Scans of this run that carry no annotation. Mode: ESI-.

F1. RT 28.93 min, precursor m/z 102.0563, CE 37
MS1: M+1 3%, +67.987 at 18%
71.6777 100
102.0564 39
61.4534 21
67.6042 20
72.6686 20

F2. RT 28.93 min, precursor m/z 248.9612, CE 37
98.9493 100
126.9054 11
112.9859 4

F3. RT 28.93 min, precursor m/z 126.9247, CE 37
126.9054 100
127.0497 1

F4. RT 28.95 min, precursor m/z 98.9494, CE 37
98.9493 100
82.9544 4

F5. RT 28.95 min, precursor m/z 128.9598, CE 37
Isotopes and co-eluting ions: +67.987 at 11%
87.0131 100
85.1117 88
117.5623 82
76.7576 81
80.4525 75

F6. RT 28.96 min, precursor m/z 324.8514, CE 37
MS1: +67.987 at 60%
126.9053 100
256.8639 16
174.9570 6
73.0160 4
81.9961 4
107.9025 4

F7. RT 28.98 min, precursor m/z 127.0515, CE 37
126.9054 100

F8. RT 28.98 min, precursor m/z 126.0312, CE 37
115.5287 100
58.9085 95
75.1647 83
51.7376 78
54.4012 78
62.1889 75

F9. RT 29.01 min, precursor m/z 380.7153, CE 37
126.9054 100
380.7162 13

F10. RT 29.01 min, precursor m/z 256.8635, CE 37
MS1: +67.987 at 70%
126.9054 100

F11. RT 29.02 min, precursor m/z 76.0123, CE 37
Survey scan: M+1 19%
76.0123 100
72.7916 34
76.0084 15
65.4103 14

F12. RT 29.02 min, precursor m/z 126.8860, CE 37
126.9053 100
127.0488 1

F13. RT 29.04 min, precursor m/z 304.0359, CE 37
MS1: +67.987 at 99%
146.9756 100
197.9215 97
234.1431 88
65.0806 86
55.0047 85
78.9596 83

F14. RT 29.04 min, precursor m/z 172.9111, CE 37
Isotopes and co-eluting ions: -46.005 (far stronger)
75.0088 100
154.9478 35
76.3033 27
87.0245 25
63.4660 20

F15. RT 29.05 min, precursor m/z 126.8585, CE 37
126.9054 100

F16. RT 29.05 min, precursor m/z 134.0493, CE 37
134.0478 100
107.0368 39
109.4367 4
109.3132 4
121.4251 4

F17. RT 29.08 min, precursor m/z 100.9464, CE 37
100.9465 100
84.9515 5

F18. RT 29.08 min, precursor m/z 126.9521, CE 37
126.9054 100
127.0496 1

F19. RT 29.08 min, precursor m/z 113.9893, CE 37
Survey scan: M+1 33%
101.8959 100
72.9706 98
55.0067 98
80.1011 98
91.9652 96
56.0101 93
74.0875 93
91.0722 92
92.0951 92
77.0260 89
63.9896 89
69.0886 83
58.8993 83
57.9128 82
73.9514 82
92.0616 80
111.9178 79
54.0832 79
51.0571 75

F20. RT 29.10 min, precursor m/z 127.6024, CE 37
93.7058 100
50.2494 100

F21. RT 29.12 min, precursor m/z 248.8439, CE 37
98.9494 100
248.8442 18
126.9055 12

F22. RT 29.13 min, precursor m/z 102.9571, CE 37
59.0139 100
72.0899 19
72.0933 11

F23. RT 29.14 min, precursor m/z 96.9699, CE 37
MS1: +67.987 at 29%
78.9592 100
72.6975 8
71.9466 7

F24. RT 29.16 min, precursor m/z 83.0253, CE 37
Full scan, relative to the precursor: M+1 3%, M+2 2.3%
83.0255 100
71.9805 22
53.1874 9
77.4576 8
75.7346 8

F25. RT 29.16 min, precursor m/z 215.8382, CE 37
215.8384 100
126.9054 70
145.8917 6
60.0854 6

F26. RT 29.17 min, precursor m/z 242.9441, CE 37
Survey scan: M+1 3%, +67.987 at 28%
174.9567 100
146.9617 62
118.9666 24

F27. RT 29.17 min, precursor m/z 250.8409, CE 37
100.9464 100
250.8414 16
126.9057 8

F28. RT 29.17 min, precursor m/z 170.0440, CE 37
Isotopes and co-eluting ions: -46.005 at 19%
102.0564 100
53.0085 6
67.7426 6
119.7462 6
76.5500 5

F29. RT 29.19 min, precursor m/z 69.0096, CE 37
62.5699 100
52.4831 70
55.0993 69
69.0099 67
56.3275 66
64.3329 65
55.2079 65
55.8935 64
60.0585 64
54.9786 62
60.1685 62
53.9716 62
60.7818 62
64.4337 62
51.3613 61
61.0672 60
51.9749 59
62.2232 59
54.7795 58
59.1047 57
60.5708 57
57.4718 54

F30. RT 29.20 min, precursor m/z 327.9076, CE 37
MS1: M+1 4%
126.9054 100

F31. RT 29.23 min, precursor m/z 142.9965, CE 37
75.0091 100
71.2818 94
89.4048 19
53.9024 16
84.2601 16
54.7883 14

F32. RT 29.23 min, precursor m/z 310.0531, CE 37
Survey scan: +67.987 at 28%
102.0565 100
170.0443 92
146.0131 69
51.9479 63

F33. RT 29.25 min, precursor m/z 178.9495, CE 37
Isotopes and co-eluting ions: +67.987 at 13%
150.9546 100
122.9598 18
151.5271 7
104.6096 7
98.4899 7
98.9756 7
93.4074 7
104.5176 7

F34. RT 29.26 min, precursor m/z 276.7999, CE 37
126.9054 100
276.8002 71

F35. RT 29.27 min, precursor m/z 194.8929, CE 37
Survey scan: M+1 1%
126.9054 100

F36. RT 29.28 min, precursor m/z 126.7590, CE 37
126.9054 100
127.0493 1

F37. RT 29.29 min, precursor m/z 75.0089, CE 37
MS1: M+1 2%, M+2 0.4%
75.0090 100
72.9933 6

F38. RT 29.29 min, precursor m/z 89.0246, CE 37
71.3757 100
89.0249 27
55.9317 24
52.4865 24
64.3922 23
66.3092 23
67.4013 21
53.1520 21
58.8584 19

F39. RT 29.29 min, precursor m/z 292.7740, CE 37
126.9054 100
292.7747 45

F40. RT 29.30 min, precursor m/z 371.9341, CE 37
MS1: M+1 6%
126.9053 100

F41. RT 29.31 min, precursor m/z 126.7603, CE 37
126.9054 100
127.0495 1

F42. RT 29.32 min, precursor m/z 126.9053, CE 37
126.9053 100

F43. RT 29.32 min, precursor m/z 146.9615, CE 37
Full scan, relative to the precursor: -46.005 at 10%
71.0077 100
118.9669 36
97.3897 30
99.3736 18
88.8662 17
112.4454 17
132.7057 16
65.1335 16
62.4805 15
100.3447 15
85.3415 15
51.6442 15

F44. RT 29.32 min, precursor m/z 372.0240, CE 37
126.9055 100

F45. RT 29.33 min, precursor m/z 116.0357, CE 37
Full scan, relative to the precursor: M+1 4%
72.4225 100
55.8635 56
64.3684 53
59.3680 51
97.6487 50
51.7093 48
52.2313 44

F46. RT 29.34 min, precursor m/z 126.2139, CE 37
126.2118 100
67.1196 29
73.0081 28
74.1017 27
74.7216 22

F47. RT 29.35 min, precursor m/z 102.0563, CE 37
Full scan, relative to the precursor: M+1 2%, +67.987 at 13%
71.6769 100
102.0564 65
51.5307 43
58.2848 35
82.5053 32

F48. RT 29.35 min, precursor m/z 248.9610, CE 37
98.9493 100
126.9052 10

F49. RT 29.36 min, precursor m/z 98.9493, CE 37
98.9493 100
82.9544 4

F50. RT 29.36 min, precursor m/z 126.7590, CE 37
126.9054 100

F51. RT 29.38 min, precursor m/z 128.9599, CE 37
71.2051 100
120.8669 18
80.2938 18
50.5717 17
93.6194 16
75.2562 16
71.5393 16

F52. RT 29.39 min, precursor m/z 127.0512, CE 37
126.9054 100

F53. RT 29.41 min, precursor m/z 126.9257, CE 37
126.9053 100
127.0486 1

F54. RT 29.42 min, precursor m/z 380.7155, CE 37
126.9054 100
380.7163 15

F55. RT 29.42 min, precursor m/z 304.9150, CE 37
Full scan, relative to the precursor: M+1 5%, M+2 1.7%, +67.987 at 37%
174.9567 100
146.9617 42
118.9667 15

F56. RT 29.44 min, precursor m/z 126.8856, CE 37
126.9054 100
127.0484 1

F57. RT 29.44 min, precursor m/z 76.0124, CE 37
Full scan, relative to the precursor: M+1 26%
76.0124 100
72.7940 25
72.7904 21
54.4806 17

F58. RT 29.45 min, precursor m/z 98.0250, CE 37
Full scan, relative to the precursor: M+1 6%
71.3143 100
76.4528 20
58.0906 18
69.8719 18
71.2953 18

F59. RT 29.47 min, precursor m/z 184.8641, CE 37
126.9053 100
184.8643 42
141.8962 10
95.1008 10

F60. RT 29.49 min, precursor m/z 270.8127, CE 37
126.9055 100
258.3190 4
260.2327 4

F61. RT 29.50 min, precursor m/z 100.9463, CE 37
100.9464 100
84.9514 4

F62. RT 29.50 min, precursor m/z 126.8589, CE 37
126.9054 100
127.0518 1

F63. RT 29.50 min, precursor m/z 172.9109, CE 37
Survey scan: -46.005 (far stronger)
75.0088 100
154.9480 85
83.9423 53

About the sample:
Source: Mus musculus
Instrument: Thermo Q Exactive Plus Orbitrap
Time: 60 min after glutamine
Material: primary hepatocytes
Treatment: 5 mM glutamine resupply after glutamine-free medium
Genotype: wild type
Sample: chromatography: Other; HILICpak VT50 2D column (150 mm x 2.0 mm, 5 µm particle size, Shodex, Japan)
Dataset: GLS2KO vs WT mouse hepatocytes
